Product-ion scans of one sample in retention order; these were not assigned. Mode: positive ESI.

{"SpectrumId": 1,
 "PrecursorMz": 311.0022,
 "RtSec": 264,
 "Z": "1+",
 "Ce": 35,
 "ions": [[176.0998,0.03],[177.1513,0.03],[178.0799,0.03],[180.9881,0.03],[202.0233,0.05],[203.0840,0.08],[204.0602,0.09],[205.0828,0.18],[209.0753,0.06],[210.1270,0.09],[211.0997,0.03],[212.1780,0.03],[240.8861,0.02],[243.9970,0.04],[245.0622,0.35],[246.0775,0.12],[247.0598,0.66],[248.0858,0.09],[267.9077,0.14],[268.9918,0.42],[281.9985,0.09],[282.9449,1.00]]}

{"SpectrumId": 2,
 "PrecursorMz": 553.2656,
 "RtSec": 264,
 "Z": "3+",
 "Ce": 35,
 "ions": [[425.8931,0.15],[457.2369,0.22],[460.8400,0.11],[466.4514,0.21],[473.8566,0.13],[527.4882,0.16],[531.7949,0.13],[533.5109,0.19],[538.3130,0.17],[541.9425,0.34],[575.3577,0.20],[621.7177,0.16],[622.4757,0.12],[632.0523,0.60],[676.2523,0.26],[676.9182,0.19],[681.7507,0.28],[690.5237,1.00],[701.5303,0.23],[732.7391,0.18],[733.4988,0.15],[747.0826,0.18]]}

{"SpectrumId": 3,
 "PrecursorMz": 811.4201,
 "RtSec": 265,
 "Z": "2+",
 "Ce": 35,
 "ions": [[666.1639,0.13],[666.8921,0.06],[680.2409,0.55],[680.9631,0.16],[722.7285,0.14],[723.5399,0.05],[728.0486,0.04],[736.7621,1.00],[737.4868,0.36],[788.3307,0.14],[789.0901,0.12],[793.6464,0.14],[794.5322,0.04],[802.1331,0.05],[995.5054,0.03],[1065.4562,0.06],[1066.4724,0.09],[1164.4983,0.07],[1165.4929,0.18],[1166.4683,0.06],[1221.5352,0.05],[1222.6060,0.09]]}

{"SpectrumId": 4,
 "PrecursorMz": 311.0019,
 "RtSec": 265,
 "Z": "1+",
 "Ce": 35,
 "ions": [[177.0512,0.03],[178.0400,0.03],[202.1027,0.03],[203.1082,0.06],[204.0387,0.08],[205.0569,0.13],[209.0789,0.04],[210.1306,0.06],[211.1915,0.03],[212.1516,0.02],[244.0061,0.03],[245.0629,0.32],[246.0550,0.11],[247.0314,0.58],[248.1507,0.07],[268.0108,0.13],[268.9785,0.37],[282.1761,0.13],[282.9631,1.00]]}

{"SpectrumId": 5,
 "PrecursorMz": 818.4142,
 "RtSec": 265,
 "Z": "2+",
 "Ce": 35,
 "ions": [[472.2849,0.08],[571.3550,0.06],[666.0790,0.17],[679.7266,0.40],[680.3746,0.19],[688.0787,0.08],[722.3958,0.07],[727.4566,0.07],[736.5322,0.82],[744.6237,0.11],[777.9975,0.66],[786.5757,1.00],[800.7985,0.12],[801.4755,0.09],[994.4575,0.11],[1065.5465,0.18],[1066.4866,0.07],[1136.5154,0.07],[1164.4481,0.43],[1165.4305,0.23],[1221.5862,0.19],[1222.6864,0.09]]}

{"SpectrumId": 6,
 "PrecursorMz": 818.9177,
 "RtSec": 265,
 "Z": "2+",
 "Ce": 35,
 "ions": [[472.2141,0.08],[665.7606,0.11],[666.5256,0.09],[679.8207,0.32],[680.5404,0.27],[687.9496,0.10],[723.1519,0.09],[736.5248,0.71],[737.4675,0.08],[744.5417,0.18],[778.0651,0.54],[778.9898,0.08],[786.6533,1.00],[787.4908,0.11],[801.3454,0.13],[994.3720,0.08],[1065.4124,0.17],[1066.3564,0.09],[1164.5100,0.39],[1165.5415,0.20],[1221.4524,0.12],[1222.5364,0.08]]}

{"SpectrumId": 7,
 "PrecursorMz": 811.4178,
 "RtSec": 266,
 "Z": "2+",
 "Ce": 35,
 "ions": [[538.1524,0.02],[666.2150,0.12],[666.9461,0.03],[680.1734,0.37],[680.9462,0.14],[722.9069,0.13],[728.0025,0.06],[736.9227,1.00],[737.9536,0.03],[788.3519,0.18],[789.0900,0.07],[793.6214,0.08],[794.4583,0.03],[995.4072,0.04],[1065.4314,0.03],[1066.5027,0.07],[1067.5488,0.02],[1164.4724,0.06],[1165.5065,0.15],[1166.4841,0.04],[1221.5331,0.02],[1222.5087,0.07]]}

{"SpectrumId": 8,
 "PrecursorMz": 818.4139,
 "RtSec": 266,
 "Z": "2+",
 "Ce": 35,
 "ions": [[439.9433,0.06],[472.2092,0.07],[665.9980,0.19],[679.8033,0.41],[680.4600,0.24],[687.8741,0.07],[722.9749,0.06],[736.3459,0.47],[736.9899,0.20],[745.0016,0.06],[777.8415,0.38],[778.4772,0.10],[786.6063,1.00],[801.0089,0.20],[994.4816,0.09],[1065.3652,0.12],[1066.4116,0.07],[1164.5150,0.41],[1165.4551,0.20],[1221.5442,0.13],[1222.5579,0.07],[1358.5168,0.07]]}

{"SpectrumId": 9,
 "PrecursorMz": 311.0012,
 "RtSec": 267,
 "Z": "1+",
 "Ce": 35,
 "ions": [[177.0869,0.03],[178.0890,0.04],[181.0574,0.02],[201.9920,0.04],[203.1759,0.07],[204.0949,0.07],[205.1074,0.13],[209.0849,0.05],[210.0931,0.06],[211.1958,0.03],[212.2181,0.03],[241.0384,0.03],[244.1002,0.04],[245.0570,0.36],[246.0782,0.13],[247.0593,0.57],[248.1016,0.10],[268.0881,0.15],[269.0084,0.35],[282.2341,0.15],[283.0427,1.00]]}

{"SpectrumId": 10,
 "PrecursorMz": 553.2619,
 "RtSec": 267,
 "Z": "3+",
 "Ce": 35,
 "ions": [[426.0380,0.34],[457.0931,0.25],[473.8098,0.21],[481.4385,0.22],[526.2999,0.20],[532.0966,0.26],[533.6971,0.26],[538.4544,0.34],[541.9228,0.75],[575.4847,0.48],[622.0134,0.31],[622.9387,0.22],[631.9871,0.90],[676.4031,0.31],[677.1661,0.26],[690.3089,1.00],[691.0593,0.86],[701.3831,0.29],[702.1857,0.21],[733.0806,0.42],[747.1287,0.21],[821.1258,0.20]]}

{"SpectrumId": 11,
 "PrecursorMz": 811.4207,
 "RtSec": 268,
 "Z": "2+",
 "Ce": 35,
 "ions": [[308.3526,0.03],[666.4208,0.18],[680.2454,0.58],[680.9909,0.17],[722.8440,0.15],[723.4842,0.08],[728.1723,0.07],[736.7453,1.00],[737.4988,0.41],[788.4560,0.24],[793.6390,0.13],[794.5154,0.04],[802.0789,0.05],[994.4045,0.03],[995.3936,0.05],[1065.4263,0.05],[1066.4730,0.11],[1164.6212,0.12],[1165.5220,0.21],[1166.4824,0.08],[1221.4839,0.03],[1222.5090,0.09]]}

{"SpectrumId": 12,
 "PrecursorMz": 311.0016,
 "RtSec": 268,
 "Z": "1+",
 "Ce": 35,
 "ions": [[177.0661,0.03],[178.0342,0.03],[181.1860,0.02],[202.0267,0.03],[203.0853,0.09],[204.0229,0.09],[205.0041,0.14],[209.2047,0.04],[210.1105,0.07],[211.0919,0.03],[212.1596,0.03],[245.0699,0.29],[246.1431,0.15],[247.0523,0.61],[248.1785,0.09],[267.9617,0.14],[269.0366,0.42],[282.0697,0.13],[283.0067,1.00]]}

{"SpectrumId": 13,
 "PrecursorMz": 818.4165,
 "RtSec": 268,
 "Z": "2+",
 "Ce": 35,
 "ions": [[440.0937,0.07],[442.0236,0.08],[472.2153,0.08],[666.0239,0.16],[679.9981,0.55],[722.6276,0.17],[735.6810,0.06],[736.5120,0.68],[744.2233,0.11],[744.9866,0.05],[777.8451,0.36],[778.4704,0.15],[786.6220,1.00],[801.0344,0.18],[994.3357,0.11],[1065.4452,0.14],[1066.5710,0.07],[1164.5629,0.35],[1165.6116,0.17],[1221.4954,0.15],[1222.6307,0.06],[1359.6163,0.05]]}

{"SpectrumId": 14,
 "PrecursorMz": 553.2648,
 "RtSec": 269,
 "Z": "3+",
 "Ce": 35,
 "ions": [[425.9527,0.28],[451.3820,0.13],[457.0634,0.31],[481.1545,0.17],[519.8049,0.18],[528.1729,0.16],[529.5266,0.17],[533.5298,0.12],[538.5312,0.13],[542.0225,0.44],[575.2913,0.30],[576.1428,0.16],[621.8535,0.23],[623.0443,0.14],[631.9756,0.62],[632.9033,0.10],[676.4886,0.34],[681.7658,0.16],[690.4985,1.00],[701.6048,0.31],[733.0379,0.33],[747.0157,0.27]]}

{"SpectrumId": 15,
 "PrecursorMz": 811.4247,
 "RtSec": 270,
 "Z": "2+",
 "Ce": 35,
 "ions": [[308.2049,0.03],[666.1934,0.14],[666.9059,0.06],[680.4030,0.59],[681.3560,0.05],[723.0462,0.17],[727.8643,0.04],[728.5098,0.04],[736.8494,1.00],[737.5271,0.29],[788.4503,0.23],[789.3167,0.04],[793.5059,0.09],[794.2975,0.05],[995.4209,0.04],[1065.4033,0.04],[1066.4568,0.08],[1164.5298,0.09],[1165.5293,0.18],[1166.5398,0.07],[1221.8287,0.04],[1222.6863,0.07]]}

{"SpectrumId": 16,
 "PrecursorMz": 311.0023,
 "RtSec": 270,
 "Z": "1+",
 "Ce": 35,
 "ions": [[177.0363,0.04],[178.0626,0.03],[202.0409,0.04],[203.0538,0.08],[204.0012,0.06],[205.0001,0.15],[209.1793,0.05],[210.1183,0.05],[211.1826,0.04],[212.1565,0.03],[244.1530,0.03],[245.0603,0.30],[246.1395,0.12],[247.0695,0.58],[248.0495,0.08],[267.8983,0.14],[268.8978,0.41],[282.1538,0.15],[282.9808,1.00]]}

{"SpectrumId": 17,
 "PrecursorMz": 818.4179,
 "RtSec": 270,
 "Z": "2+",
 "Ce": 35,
 "ions": [[439.9743,0.08],[442.0182,0.08],[472.3024,0.08],[665.9911,0.20],[680.0204,0.56],[687.9043,0.07],[722.5661,0.12],[727.5156,0.06],[736.5197,0.72],[744.3194,0.12],[777.7772,0.36],[778.5300,0.17],[786.5998,1.00],[801.0500,0.19],[808.3741,0.06],[994.4144,0.11],[1065.5031,0.15],[1066.5170,0.05],[1164.4995,0.40],[1165.5040,0.17],[1221.5449,0.15],[1358.5515,0.07]]}

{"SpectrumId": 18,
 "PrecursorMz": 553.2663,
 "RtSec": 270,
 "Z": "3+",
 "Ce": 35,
 "ions": [[425.8826,0.11],[451.3016,0.11],[457.1624,0.22],[460.7441,0.10],[466.5015,0.10],[481.1482,0.13],[520.0107,0.09],[533.8459,0.14],[538.4781,0.17],[541.8739,0.29],[575.4903,0.29],[583.3505,0.09],[621.9310,0.18],[632.0689,0.54],[676.4839,0.33],[677.3403,0.09],[681.6453,0.13],[690.5754,1.00],[701.5422,0.24],[732.8644,0.19],[733.6178,0.19],[746.7523,0.12]]}

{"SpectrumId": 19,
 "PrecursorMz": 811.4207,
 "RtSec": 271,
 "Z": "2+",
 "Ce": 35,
 "ions": [[666.2145,0.12],[667.1417,0.04],[671.7510,0.03],[680.2711,0.54],[680.9885,0.18],[722.8793,0.15],[728.1477,0.04],[736.7562,1.00],[737.5515,0.33],[788.4721,0.19],[793.7386,0.08],[794.4294,0.03],[802.1594,0.04],[994.5720,0.03],[995.5595,0.03],[1065.4722,0.04],[1066.4916,0.08],[1164.5300,0.09],[1165.5143,0.17],[1166.5266,0.05],[1221.4689,0.03],[1222.5848,0.08]]}

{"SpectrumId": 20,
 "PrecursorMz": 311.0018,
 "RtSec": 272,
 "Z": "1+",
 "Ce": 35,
 "ions": [[177.0422,0.03],[178.0182,0.04],[181.1507,0.03],[202.0596,0.04],[202.9599,0.07],[203.9502,0.08],[205.0460,0.15],[209.1327,0.05],[210.2165,0.06],[211.1318,0.03],[212.1665,0.04],[245.0009,0.31],[246.0865,0.12],[247.0807,0.60],[248.0854,0.09],[267.9719,0.12],[268.9521,0.34],[282.2148,0.13],[283.0200,1.00]]}

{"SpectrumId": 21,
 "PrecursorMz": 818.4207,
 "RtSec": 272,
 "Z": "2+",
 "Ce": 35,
 "ions": [[440.0385,0.05],[441.9692,0.07],[472.2599,0.08],[642.2867,0.07],[665.7124,0.13],[666.3561,0.05],[680.0084,0.47],[722.6038,0.11],[736.5103,0.71],[744.6313,0.14],[777.9429,0.47],[786.5585,1.00],[800.7797,0.12],[801.5702,0.09],[994.4424,0.11],[1065.4873,0.19],[1066.5476,0.08],[1164.4932,0.39],[1165.5184,0.17],[1221.4509,0.14],[1222.5001,0.06],[1358.6042,0.09]]}

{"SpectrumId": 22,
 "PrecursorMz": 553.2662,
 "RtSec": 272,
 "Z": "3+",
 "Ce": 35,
 "ions": [[425.6845,0.13],[460.8003,0.13],[481.0733,0.14],[529.5414,0.16],[532.2178,0.19],[533.5723,0.21],[538.5176,0.17],[542.0568,0.26],[575.5187,0.32],[621.7575,0.12],[622.5308,0.16],[630.3680,0.14],[631.7477,0.38],[632.4741,0.32],[676.5146,0.35],[677.4901,0.14],[681.7349,0.12],[690.4744,1.00],[691.3517,0.16],[701.6268,0.31],[733.1096,0.20],[746.9853,0.13]]}

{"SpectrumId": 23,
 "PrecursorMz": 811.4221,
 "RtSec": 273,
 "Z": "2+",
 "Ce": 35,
 "ions": [[308.2338,0.03],[666.2490,0.13],[666.9595,0.05],[680.2714,0.58],[680.9736,0.17],[722.7706,0.11],[723.4564,0.06],[728.1760,0.09],[736.7789,1.00],[737.5001,0.38],[788.5823,0.21],[793.7230,0.10],[802.4104,0.04],[995.6484,0.04],[1065.5406,0.04],[1066.4281,0.07],[1067.3196,0.03],[1164.5205,0.10],[1165.5520,0.19],[1166.5239,0.06],[1222.5625,0.11],[1223.5901,0.03]]}

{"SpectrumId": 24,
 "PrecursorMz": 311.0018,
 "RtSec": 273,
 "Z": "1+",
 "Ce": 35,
 "ions": [[176.0152,0.02],[177.0655,0.04],[177.9642,0.04],[201.9685,0.02],[202.9994,0.09],[204.0551,0.07],[205.0259,0.16],[209.0166,0.06],[210.0630,0.07],[211.0016,0.03],[212.0922,0.03],[241.2175,0.03],[243.8833,0.04],[245.0261,0.36],[246.0190,0.09],[247.0496,0.68],[248.0649,0.10],[267.9252,0.13],[268.9353,0.43],[282.1491,0.19],[283.0124,1.00]]}

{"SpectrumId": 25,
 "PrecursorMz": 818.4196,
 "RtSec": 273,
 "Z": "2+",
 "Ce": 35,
 "ions": [[439.9509,0.08],[441.9975,0.06],[472.2982,0.09],[666.0984,0.16],[679.8550,0.33],[680.4714,0.19],[688.0632,0.07],[722.6245,0.11],[736.5181,0.75],[744.3829,0.13],[777.9510,0.43],[786.5728,1.00],[795.9946,0.05],[800.7891,0.10],[801.4603,0.11],[994.5084,0.09],[1065.4984,0.17],[1164.4924,0.41],[1165.5585,0.23],[1221.4214,0.14],[1222.5560,0.06],[1358.5767,0.10]]}

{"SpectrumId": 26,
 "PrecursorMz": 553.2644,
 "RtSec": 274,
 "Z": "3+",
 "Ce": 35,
 "ions": [[425.9092,0.18],[456.9979,0.13],[460.8022,0.13],[481.1036,0.13],[528.3067,0.14],[531.9666,0.12],[533.8536,0.18],[538.4583,0.16],[541.8541,0.25],[575.4213,0.45],[583.2512,0.10],[622.0632,0.18],[623.0546,0.10],[631.7857,0.32],[632.4553,0.24],[676.6760,0.32],[682.3004,0.10],[690.5431,1.00],[691.5030,0.12],[701.4904,0.18],[733.0852,0.21],[747.0894,0.17]]}

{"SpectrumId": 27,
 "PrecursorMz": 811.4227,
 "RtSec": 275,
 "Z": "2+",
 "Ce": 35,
 "ions": [[538.2291,0.03],[666.1347,0.14],[666.9557,0.05],[680.3947,0.60],[681.4057,0.03],[722.7549,0.12],[723.5453,0.04],[728.0513,0.05],[736.8210,1.00],[737.5203,0.25],[788.5308,0.26],[793.6503,0.10],[794.4650,0.04],[801.9031,0.04],[994.4463,0.03],[995.4595,0.05],[1065.4169,0.04],[1066.4821,0.07],[1164.4854,0.09],[1165.4625,0.19],[1166.5397,0.06],[1222.5659,0.10]]}

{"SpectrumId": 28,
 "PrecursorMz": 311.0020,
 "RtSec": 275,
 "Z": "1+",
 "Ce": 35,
 "ions": [[176.9884,0.03],[178.0672,0.03],[202.0136,0.04],[203.0087,0.07],[204.0106,0.07],[205.0007,0.13],[210.0887,0.06],[211.1011,0.03],[212.1431,0.03],[218.8719,0.02],[244.1361,0.03],[245.0870,0.26],[246.0520,0.09],[247.0683,0.52],[248.0444,0.07],[268.0361,0.11],[268.9883,0.33],[282.0097,0.09],[282.9911,1.00]]}

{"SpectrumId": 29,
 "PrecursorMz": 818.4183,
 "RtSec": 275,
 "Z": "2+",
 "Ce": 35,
 "ions": [[441.9667,0.07],[472.1965,0.09],[665.9230,0.21],[679.7983,0.29],[680.4377,0.20],[687.9482,0.09],[722.6714,0.11],[736.5166,0.74],[744.5320,0.18],[777.8007,0.36],[778.5129,0.17],[786.5783,1.00],[801.0468,0.17],[808.3670,0.07],[994.4343,0.09],[1065.4529,0.20],[1066.5947,0.08],[1164.4702,0.42],[1165.6152,0.15],[1221.4486,0.15],[1358.5247,0.09],[1359.6500,0.07]]}

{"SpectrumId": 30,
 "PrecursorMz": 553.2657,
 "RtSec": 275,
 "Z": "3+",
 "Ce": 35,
 "ions": [[425.8743,0.21],[451.3515,0.12],[457.0974,0.18],[460.6397,0.14],[481.1379,0.12],[489.1658,0.11],[529.5856,0.17],[532.2381,0.19],[533.5952,0.29],[538.4007,0.20],[541.5206,0.18],[542.1322,0.22],[575.5081,0.42],[583.4100,0.11],[621.7349,0.14],[631.9623,0.61],[676.4588,0.31],[681.5965,0.13],[690.5419,1.00],[701.5488,0.24],[732.9955,0.18],[747.0109,0.19]]}

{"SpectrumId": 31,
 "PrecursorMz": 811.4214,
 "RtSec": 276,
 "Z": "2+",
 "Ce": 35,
 "ions": [[665.8608,0.04],[666.5455,0.08],[679.8206,0.07],[680.5153,0.50],[722.8043,0.11],[723.6984,0.02],[727.7078,0.03],[728.3849,0.03],[736.9258,1.00],[737.9505,0.06],[788.4863,0.23],[793.6653,0.09],[794.4490,0.04],[802.1238,0.05],[995.2573,0.03],[1065.4663,0.04],[1066.4856,0.06],[1067.5966,0.02],[1164.5508,0.06],[1165.5431,0.16],[1166.6410,0.03],[1222.5656,0.06]]}

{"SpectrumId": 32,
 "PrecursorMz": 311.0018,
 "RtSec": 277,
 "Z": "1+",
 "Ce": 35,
 "ions": [[177.0679,0.04],[178.0799,0.03],[202.0887,0.03],[203.0283,0.08],[203.9718,0.07],[205.0542,0.13],[209.1146,0.05],[210.2106,0.05],[212.1764,0.02],[219.1086,0.02],[239.9973,0.02],[244.0733,0.04],[245.0727,0.29],[246.0357,0.08],[247.0906,0.58],[248.1797,0.10],[268.0484,0.12],[269.0331,0.31],[282.2232,0.15],[283.0283,1.00]]}

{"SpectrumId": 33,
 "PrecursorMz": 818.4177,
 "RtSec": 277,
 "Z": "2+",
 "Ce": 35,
 "ions": [[472.2469,0.09],[666.0256,0.14],[680.0180,0.62],[722.6030,0.16],[728.0621,0.08],[736.3185,0.58],[736.9815,0.22],[744.3268,0.19],[745.0556,0.06],[777.8097,0.40],[778.4697,0.21],[786.5438,1.00],[801.4036,0.13],[994.4023,0.12],[1065.3860,0.16],[1066.4358,0.07],[1136.4961,0.07],[1164.4910,0.42],[1165.5596,0.24],[1221.4955,0.16],[1222.5248,0.09],[1358.5486,0.08]]}

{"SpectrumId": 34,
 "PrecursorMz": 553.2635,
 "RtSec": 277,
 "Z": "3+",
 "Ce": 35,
 "ions": [[425.8692,0.25],[451.4948,0.14],[457.0059,0.25],[468.2283,0.11],[481.1399,0.17],[489.9875,0.13],[529.5972,0.14],[531.9559,0.10],[533.6700,0.32],[538.4459,0.22],[542.1323,0.46],[575.4937,0.42],[621.8948,0.22],[632.0355,0.56],[676.5074,0.40],[681.5779,0.20],[682.4563,0.13],[690.5308,1.00],[701.3434,0.11],[702.1074,0.20],[733.0782,0.23],[747.0277,0.18]]}

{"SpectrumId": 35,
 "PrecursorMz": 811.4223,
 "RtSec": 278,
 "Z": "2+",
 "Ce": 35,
 "ions": [[308.3060,0.03],[666.1565,0.11],[666.9208,0.04],[680.0023,0.24],[680.6321,0.53],[722.9095,0.11],[728.6142,0.04],[736.7951,1.00],[737.4838,0.40],[788.7238,0.33],[793.6142,0.11],[794.4603,0.05],[802.0182,0.06],[994.6770,0.03],[995.4770,0.04],[1065.3843,0.04],[1066.3936,0.09],[1067.4913,0.03],[1164.6377,0.09],[1165.5466,0.18],[1166.5459,0.07],[1222.5627,0.08]]}

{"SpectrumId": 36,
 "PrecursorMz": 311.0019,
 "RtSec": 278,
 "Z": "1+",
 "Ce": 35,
 "ions": [[175.9363,0.02],[177.0596,0.03],[178.1353,0.03],[181.0450,0.02],[201.9592,0.04],[203.0058,0.08],[204.0328,0.07],[205.1142,0.16],[209.0253,0.07],[210.0787,0.07],[211.1740,0.03],[212.1706,0.03],[244.2125,0.04],[245.0602,0.31],[246.0773,0.10],[247.0609,0.60],[248.0764,0.08],[267.9182,0.13],[268.9166,0.33],[282.0878,0.13],[283.0210,1.00]]}

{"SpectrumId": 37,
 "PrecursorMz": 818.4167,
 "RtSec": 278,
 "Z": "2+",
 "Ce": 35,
 "ions": [[472.3419,0.09],[666.0264,0.17],[680.0701,0.46],[722.6053,0.13],[736.5200,0.59],[737.4783,0.08],[744.3719,0.10],[745.1251,0.07],[777.9437,0.48],[786.6498,1.00],[787.4578,0.13],[801.0374,0.15],[801.9065,0.06],[994.4003,0.08],[995.4409,0.05],[1065.4338,0.13],[1066.5681,0.08],[1164.4521,0.31],[1165.5381,0.21],[1221.5851,0.08],[1222.6083,0.08],[1358.5128,0.05]]}

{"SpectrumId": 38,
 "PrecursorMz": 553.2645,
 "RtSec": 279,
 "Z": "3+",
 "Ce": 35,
 "ions": [[425.8914,0.21],[451.3571,0.19],[457.2834,0.27],[481.3307,0.26],[498.3891,0.16],[519.8176,0.17],[532.2795,0.22],[533.4235,0.21],[538.5926,0.21],[541.8648,0.55],[575.4624,0.55],[621.8607,0.17],[622.5882,0.16],[630.4504,0.15],[631.9807,0.81],[676.5263,0.46],[681.6914,0.21],[690.3083,1.00],[690.9346,0.83],[701.5078,0.36],[733.0709,0.35],[746.8264,0.17]]}

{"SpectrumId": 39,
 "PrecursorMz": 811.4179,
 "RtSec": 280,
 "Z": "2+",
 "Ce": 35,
 "ions": [[308.3048,0.03],[666.2541,0.17],[667.0410,0.03],[679.8881,0.16],[680.5756,0.52],[722.8301,0.11],[723.7299,0.05],[728.0732,0.06],[736.7509,1.00],[737.4825,0.40],[788.5602,0.20],[793.3163,0.07],[794.0718,0.09],[802.0611,0.04],[995.4626,0.04],[1065.5562,0.07],[1066.4773,0.08],[1164.5040,0.10],[1165.5500,0.21],[1166.5895,0.08],[1222.4861,0.09],[1223.5854,0.04]]}

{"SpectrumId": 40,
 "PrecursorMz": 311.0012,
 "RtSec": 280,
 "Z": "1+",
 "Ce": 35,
 "ions": [[177.0338,0.03],[178.0486,0.03],[201.9359,0.04],[203.0283,0.08],[204.0365,0.06],[204.9958,0.16],[209.0533,0.06],[210.1876,0.05],[211.1248,0.04],[212.2149,0.03],[244.1670,0.05],[245.0568,0.28],[246.0670,0.12],[247.0665,0.59],[248.1603,0.08],[267.9547,0.10],[269.0247,0.37],[282.0732,0.12],[283.1124,1.00]]}

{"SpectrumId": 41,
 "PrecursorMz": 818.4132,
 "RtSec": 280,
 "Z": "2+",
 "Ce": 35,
 "ions": [[440.0226,0.06],[472.3890,0.09],[666.0085,0.16],[680.0038,0.54],[688.0150,0.07],[722.6523,0.13],[727.7233,0.09],[736.5214,0.66],[744.4877,0.13],[777.8234,0.41],[778.4641,0.10],[786.5782,1.00],[800.8153,0.11],[801.5069,0.07],[808.3091,0.07],[994.4383,0.11],[1065.3538,0.18],[1164.5171,0.39],[1165.5210,0.16],[1221.4756,0.12],[1222.6067,0.08],[1358.4956,0.07]]}

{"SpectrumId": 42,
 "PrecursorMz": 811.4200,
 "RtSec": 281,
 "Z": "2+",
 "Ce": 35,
 "ions": [[666.2610,0.08],[666.9276,0.03],[680.2544,0.39],[680.9677,0.13],[722.9592,0.14],[727.7584,0.03],[728.4084,0.02],[736.9418,1.00],[788.4753,0.18],[793.6607,0.09],[802.1676,0.03],[994.4251,0.03],[995.4948,0.03],[1065.4674,0.03],[1066.4407,0.06],[1164.4333,0.06],[1165.5022,0.14],[1166.5254,0.04],[1221.4666,0.02],[1222.5355,0.06]]}

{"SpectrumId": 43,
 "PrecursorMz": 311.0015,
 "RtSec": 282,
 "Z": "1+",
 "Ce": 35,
 "ions": [[177.0453,0.03],[178.0547,0.02],[201.9883,0.03],[203.0884,0.07],[204.0180,0.07],[205.0803,0.14],[209.1270,0.06],[210.0208,0.06],[211.1158,0.03],[212.1080,0.03],[244.0480,0.02],[245.0891,0.31],[246.1378,0.11],[247.0497,0.59],[248.0796,0.09],[267.9685,0.10],[268.9670,0.35],[282.0983,0.11],[283.0388,1.00]]}

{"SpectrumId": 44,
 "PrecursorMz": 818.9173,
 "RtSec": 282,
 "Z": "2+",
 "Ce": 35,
 "ions": [[472.2226,0.11],[642.3359,0.07],[666.0008,0.14],[679.7703,0.28],[680.4810,0.27],[688.0403,0.10],[722.6568,0.15],[727.7207,0.07],[736.5630,0.71],[745.0178,0.07],[778.0209,0.56],[778.9653,0.08],[786.6312,1.00],[787.5181,0.11],[801.1161,0.15],[994.4692,0.11],[1065.3925,0.16],[1066.3669,0.08],[1164.5125,0.42],[1165.5499,0.19],[1221.4951,0.15],[1359.6254,0.07]]}

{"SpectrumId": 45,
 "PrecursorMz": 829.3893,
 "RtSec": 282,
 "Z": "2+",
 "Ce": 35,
 "ions": [[344.2614,0.07],[583.3427,1.00],[584.3644,0.17],[632.0584,0.10],[680.3587,0.11],[692.5203,0.07],[701.1077,0.10],[707.9099,0.06],[710.0036,0.37],[797.4854,0.10],[798.0901,0.06],[808.4764,0.06],[812.0324,0.21],[820.7901,0.07],[850.2399,0.07],[960.3347,0.08],[978.3342,0.07],[1057.3114,0.11],[1058.3142,0.36],[1059.3264,0.14],[1075.3777,0.25],[1076.2977,0.07]]}

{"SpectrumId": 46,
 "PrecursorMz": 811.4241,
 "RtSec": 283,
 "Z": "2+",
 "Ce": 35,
 "ions": [[666.2459,0.14],[666.9477,0.06],[680.3792,0.66],[681.3643,0.05],[722.8519,0.12],[723.5638,0.05],[727.7840,0.05],[728.4504,0.05],[736.7609,1.00],[737.4363,0.30],[788.5156,0.27],[793.2071,0.03],[794.0251,0.10],[802.1277,0.03],[995.4625,0.03],[1065.3679,0.05],[1066.4753,0.10],[1164.5054,0.10],[1165.5490,0.21],[1166.5925,0.06],[1221.4994,0.04],[1222.5272,0.09]]}

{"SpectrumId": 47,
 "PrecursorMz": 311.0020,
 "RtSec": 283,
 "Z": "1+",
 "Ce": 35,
 "ions": [[174.9472,0.03],[175.9078,0.02],[177.0855,0.03],[178.0330,0.03],[181.1516,0.03],[202.0552,0.03],[203.0694,0.07],[204.0237,0.09],[205.0116,0.13],[209.1129,0.05],[210.1500,0.06],[211.1500,0.02],[212.0948,0.03],[241.0794,0.02],[245.0826,0.24],[246.1654,0.12],[247.0701,0.55],[248.1365,0.09],[267.9249,0.11],[268.9285,0.37],[282.9196,1.00]]}

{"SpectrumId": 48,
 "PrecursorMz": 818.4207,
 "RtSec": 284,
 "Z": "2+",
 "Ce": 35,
 "ions": [[442.0715,0.08],[472.3264,0.08],[571.2319,0.05],[665.9357,0.16],[680.0300,0.49],[722.4415,0.06],[736.5303,0.65],[744.0606,0.11],[744.6900,0.07],[777.3763,0.07],[778.1583,0.44],[786.6191,1.00],[801.1169,0.15],[808.4084,0.05],[994.4163,0.09],[1065.3997,0.16],[1066.5002,0.05],[1164.5044,0.33],[1165.5635,0.16],[1221.4446,0.15],[1222.6268,0.09],[1358.8022,0.06]]}

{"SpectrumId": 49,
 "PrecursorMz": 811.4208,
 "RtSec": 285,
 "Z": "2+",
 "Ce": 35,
 "ions": [[657.9212,0.02],[665.7383,0.02],[666.6218,0.09],[679.8141,0.10],[680.4866,0.46],[722.7745,0.10],[723.5783,0.05],[728.0327,0.07],[736.9122,1.00],[737.9775,0.05],[788.3786,0.13],[789.2219,0.04],[793.5347,0.06],[794.3830,0.03],[995.5325,0.03],[1065.4095,0.04],[1066.5535,0.06],[1164.7073,0.07],[1165.4922,0.16],[1166.5171,0.03],[1221.4714,0.02],[1222.5155,0.08]]}

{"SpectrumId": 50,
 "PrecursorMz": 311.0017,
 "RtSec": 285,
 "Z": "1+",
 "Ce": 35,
 "ions": [[176.0730,0.02],[177.0182,0.04],[177.9808,0.04],[201.9342,0.04],[203.0014,0.08],[203.9510,0.07],[205.0700,0.13],[209.1332,0.06],[210.1133,0.08],[211.1127,0.04],[212.1716,0.05],[240.8737,0.02],[245.0624,0.34],[246.1025,0.12],[247.0647,0.61],[248.0511,0.10],[268.0005,0.11],[269.0354,0.34],[282.0961,0.11],[283.0780,1.00]]}

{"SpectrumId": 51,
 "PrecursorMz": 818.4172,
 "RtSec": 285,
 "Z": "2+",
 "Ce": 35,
 "ions": [[440.0829,0.07],[442.1258,0.07],[571.3322,0.07],[665.9919,0.19],[679.8260,0.39],[680.4366,0.25],[722.4874,0.11],[736.2806,0.56],[736.9061,0.25],[744.4680,0.17],[777.7870,0.46],[778.4145,0.16],[786.6138,1.00],[800.7023,0.13],[801.4390,0.10],[994.4628,0.12],[1065.4608,0.19],[1164.5576,0.47],[1165.5049,0.19],[1221.4559,0.19],[1222.5675,0.07],[1358.6129,0.09]]}

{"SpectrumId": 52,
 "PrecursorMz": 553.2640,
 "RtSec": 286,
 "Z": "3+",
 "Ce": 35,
 "ions": [[425.9093,0.22],[451.4253,0.17],[457.0394,0.29],[460.7579,0.17],[481.1158,0.13],[529.5405,0.16],[532.1724,0.15],[533.5698,0.20],[538.3856,0.21],[541.7901,0.40],[575.4653,0.33],[621.6385,0.20],[622.3937,0.16],[631.7921,0.34],[632.5643,0.33],[676.4827,0.38],[681.9139,0.26],[690.5270,1.00],[691.4001,0.19],[701.6281,0.23],[733.0936,0.28],[747.0883,0.23]]}

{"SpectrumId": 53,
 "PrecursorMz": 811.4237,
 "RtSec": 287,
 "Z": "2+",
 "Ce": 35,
 "ions": [[308.3105,0.03],[666.3235,0.17],[680.2241,0.44],[680.9689,0.13],[722.9676,0.15],[727.9991,0.08],[736.8172,1.00],[737.5654,0.25],[788.2870,0.18],[788.9445,0.07],[793.5104,0.09],[802.1096,0.04],[994.4121,0.02],[995.4422,0.04],[1065.4614,0.04],[1066.5160,0.08],[1164.4910,0.08],[1165.5454,0.19],[1166.5601,0.06],[1221.5422,0.03],[1222.5039,0.07],[1223.5784,0.03]]}

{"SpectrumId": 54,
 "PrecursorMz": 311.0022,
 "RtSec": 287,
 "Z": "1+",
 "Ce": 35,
 "ions": [[177.0858,0.03],[178.0543,0.03],[181.1441,0.02],[202.0429,0.05],[203.0955,0.07],[204.0179,0.08],[205.0728,0.15],[209.1697,0.06],[210.1736,0.06],[211.1414,0.03],[212.1749,0.03],[241.0991,0.03],[244.0414,0.03],[245.1612,0.30],[246.1534,0.12],[247.0653,0.59],[248.1458,0.08],[268.0142,0.13],[269.0576,0.37],[282.2294,0.12],[283.0419,1.00]]}

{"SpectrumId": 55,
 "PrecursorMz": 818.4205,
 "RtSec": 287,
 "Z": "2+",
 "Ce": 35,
 "ions": [[442.0084,0.11],[571.1591,0.11],[666.0519,0.26],[680.0876,0.70],[681.0634,0.12],[688.0816,0.14],[722.5797,0.23],[736.3132,0.74],[737.0096,0.63],[744.5351,0.24],[777.8442,0.59],[778.4960,0.43],[786.3685,1.00],[786.9699,0.76],[787.5915,0.13],[801.2402,0.38],[994.4803,0.19],[1065.4451,0.29],[1164.4611,0.56],[1165.4330,0.33],[1221.5405,0.20],[1222.5559,0.14]]}

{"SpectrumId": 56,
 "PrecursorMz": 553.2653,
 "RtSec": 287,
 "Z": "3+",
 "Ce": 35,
 "ions": [[425.9356,0.19],[451.3234,0.15],[457.0427,0.17],[466.5170,0.13],[481.2642,0.15],[532.3600,0.15],[533.3312,0.12],[534.0107,0.12],[541.8732,0.34],[547.4893,0.21],[575.4610,0.31],[621.7258,0.13],[622.5875,0.14],[630.4564,0.15],[631.7687,0.25],[632.4701,0.29],[676.5320,0.27],[690.5410,1.00],[691.5275,0.16],[701.4910,0.25],[733.1146,0.26],[746.9818,0.12]]}

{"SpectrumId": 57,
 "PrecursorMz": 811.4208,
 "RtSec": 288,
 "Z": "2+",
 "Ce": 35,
 "ions": [[308.2392,0.03],[666.3302,0.19],[679.9653,0.26],[680.5751,0.38],[722.9773,0.17],[727.7618,0.03],[728.5892,0.03],[736.7587,1.00],[737.4557,0.32],[788.5019,0.27],[793.2548,0.04],[793.9829,0.08],[994.4094,0.03],[995.4194,0.04],[1065.4850,0.06],[1066.4879,0.09],[1164.5288,0.11],[1165.5315,0.20],[1166.5947,0.05],[1221.6216,0.04],[1222.5310,0.07],[1223.6210,0.03]]}

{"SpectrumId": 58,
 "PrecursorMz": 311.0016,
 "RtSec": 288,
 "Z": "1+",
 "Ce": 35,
 "ions": [[175.0347,0.02],[177.0835,0.02],[178.0763,0.03],[201.9279,0.03],[202.9514,0.07],[203.9933,0.07],[205.0692,0.12],[209.2134,0.05],[210.1852,0.07],[211.1689,0.04],[212.1249,0.02],[240.9577,0.02],[244.2220,0.04],[245.0716,0.26],[246.1377,0.10],[247.0844,0.62],[248.0676,0.08],[267.9525,0.11],[269.0355,0.33],[282.1398,0.10],[283.0184,1.00]]}

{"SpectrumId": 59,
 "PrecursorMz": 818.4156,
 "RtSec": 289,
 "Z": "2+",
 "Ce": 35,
 "ions": [[472.2389,0.15],[666.0538,0.22],[679.8393,0.56],[680.4777,0.29],[722.3415,0.13],[723.0626,0.13],[736.2972,0.59],[736.9976,0.62],[744.5837,0.23],[777.8524,0.58],[778.6443,0.34],[786.3596,0.98],[787.0733,1.00],[800.7105,0.12],[801.5670,0.16],[994.3953,0.16],[1065.4830,0.27],[1066.4041,0.12],[1164.4541,0.64],[1165.5618,0.31],[1221.4446,0.19],[1222.5404,0.12]]}

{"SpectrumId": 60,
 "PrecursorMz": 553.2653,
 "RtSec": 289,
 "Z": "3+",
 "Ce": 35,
 "ions": [[425.9225,0.22],[456.8315,0.12],[457.4846,0.12],[460.7299,0.14],[473.8821,0.17],[529.4642,0.18],[532.5173,0.12],[533.4460,0.12],[538.4808,0.26],[541.7108,0.32],[542.4108,0.19],[575.4648,0.30],[583.3680,0.11],[621.6714,0.14],[631.8642,0.51],[632.6031,0.21],[676.5307,0.42],[682.0560,0.20],[690.5843,1.00],[701.2465,0.14],[702.1389,0.11],[733.0114,0.24]]}

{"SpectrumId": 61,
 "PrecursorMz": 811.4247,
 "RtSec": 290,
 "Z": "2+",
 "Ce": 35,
 "ions": [[666.1458,0.17],[666.8957,0.03],[680.2311,0.46],[680.9183,0.27],[722.8944,0.15],[723.6918,0.05],[728.0097,0.05],[736.7683,1.00],[737.4745,0.35],[788.3109,0.20],[788.9300,0.10],[793.6447,0.10],[794.4376,0.06],[802.1188,0.08],[995.4995,0.04],[1066.4575,0.10],[1164.7727,0.11],[1165.5431,0.20],[1166.5336,0.07],[1221.7983,0.04],[1222.6261,0.09],[1223.6206,0.03]]}

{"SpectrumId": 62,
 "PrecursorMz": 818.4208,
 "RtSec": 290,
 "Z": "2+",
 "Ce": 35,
 "ions": [[472.2180,0.06],[571.3895,0.05],[666.0569,0.14],[679.7978,0.32],[680.4917,0.28],[688.1659,0.08],[722.6247,0.09],[736.5858,0.63],[744.9808,0.06],[777.8643,0.37],[778.6674,0.19],[786.6759,1.00],[787.4737,0.12],[801.1373,0.14],[994.3977,0.09],[1065.4417,0.11],[1066.5342,0.07],[1164.4751,0.38],[1165.5319,0.22],[1221.4817,0.10],[1222.4718,0.11],[1359.6642,0.06]]}

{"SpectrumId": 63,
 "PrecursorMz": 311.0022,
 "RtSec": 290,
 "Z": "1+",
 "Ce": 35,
 "ions": [[177.0733,0.04],[178.0655,0.03],[181.1752,0.02],[201.9951,0.05],[202.9547,0.10],[204.0142,0.08],[205.0215,0.14],[209.1428,0.07],[210.1740,0.06],[211.2097,0.03],[212.0482,0.04],[245.0773,0.33],[246.0762,0.12],[247.0430,0.69],[248.1378,0.10],[268.0137,0.14],[269.0055,0.41],[282.2073,0.12],[283.0216,1.00]]}

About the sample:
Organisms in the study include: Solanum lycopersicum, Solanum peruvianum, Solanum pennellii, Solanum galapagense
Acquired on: LTQ-FT (Thermo Fisher Scientific)
This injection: cultivar: LA0372; organism: Solanum peruvianum; tissue: fruit
Title: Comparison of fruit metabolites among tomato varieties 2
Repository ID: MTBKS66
